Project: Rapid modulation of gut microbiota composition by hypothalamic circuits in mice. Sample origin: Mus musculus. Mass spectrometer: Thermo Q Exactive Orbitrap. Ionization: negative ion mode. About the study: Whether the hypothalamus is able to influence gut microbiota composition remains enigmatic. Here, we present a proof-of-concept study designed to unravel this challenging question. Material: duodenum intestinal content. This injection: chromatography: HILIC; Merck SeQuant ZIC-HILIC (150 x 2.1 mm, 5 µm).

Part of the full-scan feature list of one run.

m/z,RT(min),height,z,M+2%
243.9680,1.83,1.3e5,-,-
91.0096,1.83,1.2e5,-,-
470.2835,1.83,6.9e4,-,-
480.2788,1.89,8.9e5,1,-
413.1820,1.89,8.0e5,-,-
274.0387,1.89,7.8e5,-,-
366.1016,1.89,5.4e5,-,-
346.1695,1.89,4.7e5,-,-
499.2728,1.89,4.5e5,-,-
351.0907,1.89,4.0e5,-,-
389.0912,1.89,3.9e5,-,-
543.2619,1.89,3.7e5,-,-
545.2776,1.89,2.9e5,-,-
527.2676,1.89,2.6e5,-,-
80.9646,1.89,2.5e5,-,-
337.0964,1.89,1.8e5,-,-
237.0441,1.89,1.4e5,-,-
416.2110,1.89,7.9e4,-,-
140.0114,1.89,7.4e4,-,-
166.0157,1.89,5.0e4,-,-
222.0121,1.94,7.0e5,-,-
350.1066,1.94,2.8e5,-,-
193.0184,1.94,2.0e5,-,-
148.9918,1.94,1.8e5,-,-
269.0253,1.94,1.1e5,-,-
536.3040,1.94,1.1e5,-,-
637.3966,1.94,9.6e4,-,-
75.0090,2.00,7.2e5,-,-
180.8799,2.00,4.9e5,-,-
165.0428,2.00,3.6e5,-,-
227.1042,2.00,2.6e5,-,-
247.0761,2.05,3.2e5,-,-
390.1591,2.05,2.0e5,-,-
151.0445,2.05,2.0e5,-,-
476.2473,2.05,1.8e5,-,-
427.2563,2.05,1.2e5,-,-
407.2110,2.05,1.2e5,-,-
249.0253,2.11,9.2e5,-,-
116.0367,2.11,7.7e5,-,-
124.9893,2.11,7.4e5,-,-
478.3171,2.11,7.0e5,1,-
334.9758,2.11,6.8e5,-,-
127.0050,2.11,4.3e5,-,-
290.0516,2.11,3.3e5,-,-
80.9656,2.11,2.5e5,-,-
101.0255,2.11,2.3e5,-,-
531.2992,2.11,2.1e5,-,-
143.0361,2.11,1.7e5,-,-
339.0939,2.11,1.7e5,-,-
385.0812,2.11,1.6e5,-,-
300.9525,2.11,1.6e5,-,-
73.9708,2.11,1.5e5,-,-
258.0253,2.11,1.4e5,-,-
336.9729,2.11,1.2e5,-,-
229.0098,2.11,8.9e4,-,-
862.6659,2.11,8.5e4,-,-
617.3352,2.11,8.2e4,-,-
387.2025,2.16,8.7e5,1,-
128.9500,2.16,8.4e5,-,-
73.0296,2.16,6.8e5,-,-
289.0863,2.16,6.6e5,-,-
124.9927,2.16,6.4e5,-,-
367.0877,2.16,3.9e5,-,-
413.2185,2.16,3.2e5,-,-
442.2295,2.16,1.7e5,-,-
525.2521,2.16,1.6e5,-,-
472.2234,2.22,8.8e5,-,-
464.3017,2.22,7.9e5,1,-
224.0569,2.22,7.8e5,-,-
865.5062,2.22,5.2e5,1,-
272.1250,2.22,4.5e5,-,-
510.2893,2.22,2.7e5,-,-
431.1924,2.22,1.0e5,-,-
149.0289,2.22,9.3e4,-,-
187.0428,2.22,7.8e4,-,-
248.0233,2.22,7.5e4,-,-
140.0366,2.22,6.7e4,-,-
150.9927,2.22,5.7e4,-,-
121.0308,2.22,4.7e4,-,-
136.0528,2.22,4.1e4,-,-
181.0516,2.27,9.1e5,-,-
778.5719,2.27,7.5e5,-,-
203.9978,2.27,6.7e5,-,-
529.2832,2.27,4.4e5,1,-
645.3294,2.27,4.2e5,1,-
376.1438,2.27,4.0e5,1,-
515.3047,2.27,3.2e5,1,-
330.1674,2.27,3.1e5,-,-
182.9815,2.27,3.0e5,-,-
491.2282,2.27,2.6e5,-,-
442.1907,2.27,2.2e5,-,-
207.0703,2.27,1.9e5,-,-
366.1440,2.27,1.9e5,-,-
513.2894,2.27,5.9e4,-,-
399.1666,2.27,5.4e4,-,-
122.0010,2.27,5.2e4,-,-
532.3025,2.27,4.5e4,-,-
202.0729,2.33,5.5e5,-,-
229.1196,2.33,3.5e5,-,-
275.0705,2.33,2.4e5,-,-
356.1542,2.33,1.5e5,-,-
209.0131,2.33,1.2e5,-,-
381.2285,2.33,1.2e5,-,-
127.0162,2.33,7.6e4,-,-
374.1642,2.33,7.4e4,-,-
508.2735,2.33,7.1e4,-,-
89.0482,2.33,5.4e4,-,-
137.0256,2.33,5.1e4,-,-
429.2131,2.38,7.4e5,1,-
295.0494,2.38,5.8e5,-,-
819.5175,2.38,5.4e5,1,20
146.0471,2.38,4.3e5,-,-
289.0199,2.38,3.2e5,-,-
347.1352,2.38,3.1e5,-,-
374.1282,2.38,2.9e5,-,-
182.9976,2.38,2.5e5,-,-
388.1801,2.38,2.4e5,-,-
177.0414,2.38,2.0e5,-,-
151.0082,2.38,1.9e5,-,-
150.9815,2.38,1.8e5,-,-
245.1143,2.38,1.7e5,-,-
242.9470,2.38,1.6e5,-,-
178.0005,2.38,1.5e5,-,-
174.0781,2.38,1.4e5,-,-
552.2992,2.38,1.4e5,-,-
390.1960,2.38,1.3e5,-,-
417.2134,2.38,1.3e5,-,-
244.9439,2.38,1.1e5,-,-
261.0546,2.38,1.1e5,-,-
298.9995,2.38,1.1e5,-,-
279.0134,2.38,8.8e4,-,-
191.0206,2.38,7.9e4,-,-
152.9786,2.38,7.5e4,-,-
633.3293,2.38,6.0e4,-,-
159.0674,2.38,5.1e4,-,-
162.8952,2.38,4.7e4,-,-
132.8691,2.44,6.3e5,-,-
540.3360,2.44,4.4e5,-,-
495.2234,2.44,3.6e5,1,-
793.5046,2.44,2.3e5,1,-
169.0154,2.44,2.2e5,-,-
233.0127,2.44,1.8e5,-,-
357.1782,2.44,1.7e5,-,-
351.0183,2.44,1.5e5,-,-
362.1645,2.44,9.9e4,-,-
373.1510,2.44,7.4e4,-,-
153.0317,2.44,5.7e4,-,-
85.0048,2.44,3.2e4,-,-
68.9958,2.49,8.9e5,-,-
203.0206,2.49,2.6e5,-,-
376.1803,2.49,7.6e4,-,-
138.0322,2.49,7.5e4,-,-
89.0294,2.49,7.1e4,-,-
360.1237,2.49,6.6e4,-,-
406.1581,2.55,6.2e5,-,-
197.9762,2.55,5.3e5,-,-
379.1392,2.55,4.6e5,-,-
413.2183,2.55,2.8e5,1,-
178.9666,2.55,2.6e5,-,-
293.0514,2.55,2.6e5,-,-
79.9568,2.55,1.7e5,-,-
112.9906,2.55,1.3e5,-,-
138.0209,2.55,1.3e5,-,-
237.0256,2.55,1.2e5,-,-
261.0251,2.55,1.1e5,-,-
114.0210,2.55,1.0e5,-,-
607.3482,2.55,7.2e4,-,-
623.3815,2.55,6.9e4,-,-
183.0555,2.55,6.6e4,-,-
106.0058,2.55,6.4e4,-,-
125.0005,2.55,4.3e4,-,-
229.0867,2.55,3.9e4,-,-
146.0372,2.55,3.3e4,-,-
145.0518,2.60,8.8e5,-,-
262.0025,2.60,7.5e5,-,-
82.9724,2.60,7.2e5,-,-
769.5055,2.60,7.0e5,1,-
165.0237,2.60,5.7e5,-,-
133.0155,2.60,5.6e5,-,-
538.3195,2.60,5.2e5,1,-
545.2777,2.60,4.7e5,1,-
80.9656,2.60,4.6e5,-,-
181.0551,2.60,4.6e5,-,-
207.0516,2.60,4.4e5,-,-
254.0154,2.60,4.2e5,1,-
169.0516,2.60,4.2e5,-,-
771.5199,2.60,4.2e5,1,-
401.2047,2.60,4.1e5,-,-
237.0805,2.60,3.9e5,-,-
105.0205,2.60,3.8e5,-,-
492.2425,2.60,3.7e5,1,-
499.2721,2.60,3.7e5,-,-
130.9313,2.60,3.6e5,-,-
83.0256,2.60,3.5e5,-,-
271.0045,2.60,3.2e5,-,-
431.2290,2.60,3.2e5,-,-
142.0521,2.60,2.9e5,-,-
440.2111,2.60,2.8e5,-,-
503.2172,2.60,2.8e5,-,-
84.0097,2.60,2.6e5,-,-
